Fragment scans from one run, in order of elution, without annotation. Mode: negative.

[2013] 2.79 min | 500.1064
134.0463 = 100 / 135.0519 = 20 / 189.0615 = 20 / 190.9965 = 20 / 196.0375 = 20 / 253.2289 = 40 / 260.0810 = 40 / 303.2250 = 80 / 303.2421 = 40 / 326.0595 = 60 / 352.0392 = 40 / 464.0907 = 40 / 482.0851 = 40 / 482.1128 = 40

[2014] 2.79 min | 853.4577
92.9272 = 100 / 150.8825 = 25 / 303.2201 = 25 / 450.2886 = 50 / 500.0885 = 25 / 500.2991 = 25 / 853.4467 = 50

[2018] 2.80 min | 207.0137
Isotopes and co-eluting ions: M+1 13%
42.9999 = 67 / 59.0125 = 33 / 102.9671 = 33 / 116.0525 = 67 / 128.0532 = 67 / 130.0677 = 67 / 142.0643 = 33 / 150.0603 = 33 / 158.0632 = 100

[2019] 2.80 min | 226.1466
41.9969 = 100 / 58.0322 = 50 / 61.9851 = 25 / 72.9929 = 25 / 89.0419 = 25 / 99.0079 = 25 / 118.0271 = 25 / 119.0398 = 25 / 120.0507 = 25 / 134.0398 = 50 / 147.0206 = 25 / 147.0325 = 75 / 161.9861 = 25 / 164.0079 = 50

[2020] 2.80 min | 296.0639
96.0178 = 50 / 124.0072 = 50 / 126.0339 = 100 / 138.0353 = 100 / 164.0708 = 50 / 168.0489 = 100 / 214.1170 = 50

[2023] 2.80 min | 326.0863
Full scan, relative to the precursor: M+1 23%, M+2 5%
59.0136 = 2 / 134.0463 = 100

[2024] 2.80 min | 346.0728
74.0242 = 3 / 78.9152 = 6 / 78.9227 = 9 / 94.9277 = 6 / 98.0246 = 3 / 99.0191 = 3 / 107.0388 = 3 / 134.0463 = 100 / 179.1257 = 3 / 229.1300 = 3 / 230.1350 = 3 / 292.0789 = 6

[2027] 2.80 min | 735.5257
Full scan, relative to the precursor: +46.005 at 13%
92.9231 = 3 / 303.2348 = 6 / 659.4969 = 33 / 660.5005 = 3 / 661.4939 = 3 / 661.5192 = 6 / 678.1346 = 3 / 685.4800 = 9 / 685.5315 = 100 / 686.4847 = 3 / 686.5215 = 13 / 686.5473 = 3 / 686.5693 = 3 / 699.3935 = 3

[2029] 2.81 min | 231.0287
41.9987 = 33 / 74.0253 = 100 / 84.0824 = 33 / 89.0180 = 33

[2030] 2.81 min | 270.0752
94.9276 = 100

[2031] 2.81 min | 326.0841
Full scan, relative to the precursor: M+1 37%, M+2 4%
59.0147 = 7 / 134.0462 = 100

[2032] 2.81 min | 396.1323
134.0479 = 100 / 157.0331 = 13 / 261.0789 = 32 / 396.1365 = 3

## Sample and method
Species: Homo sapiens
Instrument: ABI Sciex 6600 TripleTOF
Study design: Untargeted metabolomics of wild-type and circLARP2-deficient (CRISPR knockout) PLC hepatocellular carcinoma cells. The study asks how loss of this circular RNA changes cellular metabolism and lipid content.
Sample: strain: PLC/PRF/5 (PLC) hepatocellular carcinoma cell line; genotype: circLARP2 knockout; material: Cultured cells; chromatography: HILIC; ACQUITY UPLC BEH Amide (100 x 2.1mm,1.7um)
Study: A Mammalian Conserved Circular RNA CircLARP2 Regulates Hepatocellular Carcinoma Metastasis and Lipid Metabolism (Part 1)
